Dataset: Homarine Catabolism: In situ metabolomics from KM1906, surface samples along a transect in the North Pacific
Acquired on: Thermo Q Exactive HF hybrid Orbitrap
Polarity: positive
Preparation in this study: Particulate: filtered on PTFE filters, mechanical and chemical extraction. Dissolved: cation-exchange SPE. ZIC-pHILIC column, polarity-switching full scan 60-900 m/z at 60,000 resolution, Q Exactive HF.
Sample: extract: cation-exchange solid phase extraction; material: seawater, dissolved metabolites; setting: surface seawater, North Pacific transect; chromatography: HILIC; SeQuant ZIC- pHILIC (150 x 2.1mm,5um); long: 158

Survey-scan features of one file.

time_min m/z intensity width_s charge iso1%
13.57 175.054 1.7e4 24 - -
13.57 300.977 1.6e4 18 - -
13.59 473.897 2.3e4 74 - -
13.59 582.839 1.8e4 27 - -
13.59 354.051 1.5e4 7 - -
13.60 220.925 3.5e4 57 - -
13.60 77.039 3.3e4 39 - -
13.60 398.913 2.6e4 54 - -
13.60 96.053 1.5e4 15 - -
13.62 422.870 4.6e4 88 - -
13.62 120.972 2.6e4 72 - -
13.62 186.944 2.4e4 55 - -
13.62 381.881 1.9e4 53 - -
13.62 127.087 1.7e4 120 - -
13.62 383.877 1.7e4 68 - -
13.62 252.046 1.6e4 19 - -
13.63 404.859 2.0e4 50 - -
13.63 396.395 1.7e4 18 - -
13.63 81.070 1.5e4 14 - -
13.65 596.879 1.7e4 49 - -
13.67 230.248 1.9e4 77 - -
13.67 362.929 1.6e4 83 - -
13.67 133.134 1.5e4 27 - -
13.68 321.914 2.8e4 54 - -
13.68 358.201 2.0e4 11 - -
13.68 447.347 2.0e4 11 - -
13.70 340.348 1.5e4 53 - -
13.70 178.123 1.5e4 12 - -
13.70 256.166 1.5e4 24 - -
13.71 268.893 3.2e4 69 - -
13.74 185.154 2.0e4 38 - -
13.74 124.041 1.7e4 10 - -
13.74 129.091 1.5e4 150 - -
13.76 77.039 3.5e4 14 - -
13.76 502.881 1.7e4 29 - -
13.76 210.197 1.5e4 51 - -
13.77 93.070 1.6e4 62 - -
13.77 202.144 1.6e4 194 - -
13.77 124.041 1.5e4 5 - -
13.79 227.276 1.7e4 105 - -
13.79 153.127 1.5e4 45 - -
13.81 456.883 2.7e4 40 - -
13.81 164.930 2.5e4 39 - -
13.81 252.144 1.5e4 14 - -
13.82 364.027 4.1e4 16 - -
13.82 420.930 1.9e4 18 - -
13.84 524.904 3.6e4 15 - -
13.84 602.882 3.2e4 16 - -
13.84 542.915 3.0e4 17 - -
13.84 353.936 1.5e4 6 - -
13.85 321.967 2.9e4 17 - -
13.85 247.968 2.0e4 19 - -
13.85 357.099 1.9e4 52 - -
13.85 248.960 1.5e4 16 - -
13.87 364.935 2.4e4 19 - -
13.87 442.913 1.6e4 14 - -
13.90 268.947 8.5e4 18 - -
13.90 308.939 3.9e4 17 - -
13.90 286.957 3.6e4 18 - -
13.90 390.964 2.6e4 80 - -
13.90 465.985 2.1e4 14 - -
13.90 642.874 1.8e4 18 - -
13.90 193.095 1.6e4 15 - -
13.92 470.940 6.3e4 14 - -
13.92 270.041 3.3e4 15 - -
13.92 313.984 3.2e4 27 - -
13.92 500.891 2.1e4 49 - -
13.93 452.881 1.8e4 22 - -
13.93 448.959 1.7e4 12 - -
13.93 393.958 1.7e4 77 - -
13.93 156.077 1.6e4 49 - -
13.95 262.939 2.7e4 17 - -
13.95 111.117 1.5e4 8 - -
13.96 309.973 2.9e4 17 - -
13.96 387.939 2.2e4 20 - -
13.96 578.868 1.8e4 45 - -
13.96 362.994 1.7e4 14 - -
13.98 318.939 4.3e4 27 - -
13.98 100.040 1.8e4 162 - -
13.99 142.948 3.6e4 52 - -
14.01 354.051 2.0e4 8 - -
14.01 178.123 1.6e4 9 - -
14.01 314.147 1.6e4 74 - -
14.01 158.118 1.5e4 17 - -
14.02 60.058 4.8e4 124 - -
14.02 105.070 1.6e4 27 - -
14.02 522.872 1.6e4 49 - -
14.04 175.054 1.5e4 9 - -
14.06 392.960 2.8e4 76 - -
14.06 416.374 1.7e4 64 - -
14.06 130.061 1.6e4 17 - -
14.06 166.065 1.5e4 38 - -
14.07 111.081 2.0e4 143 - -
14.07 480.861 1.8e4 4 - -
14.09 344.892 2.0e4 79 - -
14.09 315.301 1.9e4 21 - -
14.09 353.936 1.8e4 9 - -
14.09 116.082 1.4e4 14 - -
14.10 77.039 3.5e4 14 - -
14.10 230.916 1.8e4 9 - -
14.10 383.877 1.7e4 18 - -
14.10 124.041 1.7e4 6 - -
14.12 582.839 2.2e4 13 - -
14.12 477.869 2.1e4 15 - -
14.12 334.090 1.6e4 13 - -
14.12 272.143 1.5e4 6 - -
14.13 596.878 1.6e4 18 - -
14.15 134.967 6.3e4 11 - -
14.15 156.949 5.4e4 11 - -
14.15 196.941 2.0e4 11 - -
14.15 215.164 1.5e4 40 - -
14.18 232.985 2.0e4 12 - -
14.18 451.928 1.7e4 30 - -
14.20 288.290 1.5e4 32 - -
14.20 116.127 1.5e4 7 - -
14.21 77.039 3.4e4 10 - -
14.21 338.885 1.8e4 15 - -
14.23 498.855 5.5e4 10 1 31
14.23 204.913 5.1e4 9 - -
14.23 180.895 3.4e4 10 - -
14.23 306.852 2.4e4 8 - -
14.23 520.838 2.0e4 7 - -
14.23 276.898 1.8e4 8 - -
14.24 240.957 6.1e4 10 - -
14.24 420.878 5.2e4 9 - -
14.24 239.923 4.5e4 9 - -
14.24 342.900 2.7e4 11 - -
14.24 354.051 2.4e4 11 - -
14.24 576.833 2.3e4 9 - -
14.24 144.081 2.0e4 23 - -
14.24 205.947 1.6e4 8 - -
14.24 186.149 1.6e4 33 - -
14.24 493.900 1.5e4 8 - -
14.26 378.906 4.5e4 15 - -
14.26 238.888 1.8e4 7 - -
14.26 199.930 1.7e4 7 - -
14.26 618.805 1.7e4 6 - -
14.26 540.827 1.6e4 6 - -
14.28 260.001 8.3e4 27 - -
14.28 284.870 6.3e4 9 - -
14.28 184.949 3.9e4 9 - -
14.28 300.928 3.8e4 15 - -
14.28 520.356 3.1e4 8 - -
14.28 373.950 3.0e4 13 - -
14.28 404.819 2.8e4 6 - -
14.28 224.979 2.3e4 9 - -
14.28 166.916 1.7e4 9 - -
14.28 369.135 1.6e4 21 - -
14.29 340.865 5.7e4 9 - -
14.29 278.862 4.4e4 25 - -
14.29 338.924 4.0e4 11 - -
14.29 144.934 3.2e4 10 - -
14.29 303.915 2.0e4 8 - -
14.29 319.880 1.9e4 10 - -
14.29 384.833 1.8e4 8 - -
14.29 236.985 1.7e4 30 - -
14.29 186.953 1.5e4 13 - -
14.29 198.944 1.5e4 10 - -
14.29 354.027 1.4e4 13 - -
14.31 240.906 6.1e4 23 - -
14.31 297.898 3.8e4 12 - -
14.31 244.024 2.8e4 24 - -
14.31 502.787 2.8e4 8 - -
14.31 102.067 1.8e4 114 - -
14.32 195.088 1.8e4 35 - -
14.32 295.918 1.5e4 15 - -
14.34 166.015 6.4e4 25 - -
14.34 612.825 2.1e4 18 - -
14.34 170.154 1.8e4 85 - -
14.34 202.997 1.6e4 15 - -
14.35 372.927 7.3e4 19 - -
14.35 450.904 3.1e4 18 - -
14.35 215.961 1.9e4 19 - -
14.35 407.936 1.7e4 13 - -
14.35 375.930 1.6e4 23 - -
14.37 722.864 2.9e4 16 - -
14.37 281.008 2.4e4 18 - -
14.37 135.024 2.1e4 13 - -
14.37 259.929 1.9e4 23 - -
14.38 602.915 7.3e4 15 - -
14.38 487.921 6.1e4 17 - -
14.38 596.898 2.1e4 12 - -
14.38 402.867 1.8e4 27 - -
14.38 491.815 1.5e4 18 - -
14.40 363.016 7.0e4 11 - -
14.40 486.859 3.0e4 18 - -
14.40 599.956 2.0e4 12 - -
14.40 241.003 1.7e4 138 - -
14.42 254.973 2.3e4 15 - -
14.42 161.059 2.1e4 15 - -
14.42 716.847 2.0e4 13 - -
14.42 832.902 1.9e4 11 - -
14.42 604.911 1.7e4 13 - -
14.42 484.961 1.5e4 12 - -
14.43 230.995 5.7e4 15 - -
14.43 179.010 4.8e4 19 - -
14.43 595.000 1.7e4 7 - -
14.45 86.097 1.8e4 114 - -
14.45 714.951 1.5e4 9 - -
14.46 482.966 8.3e4 14 - -
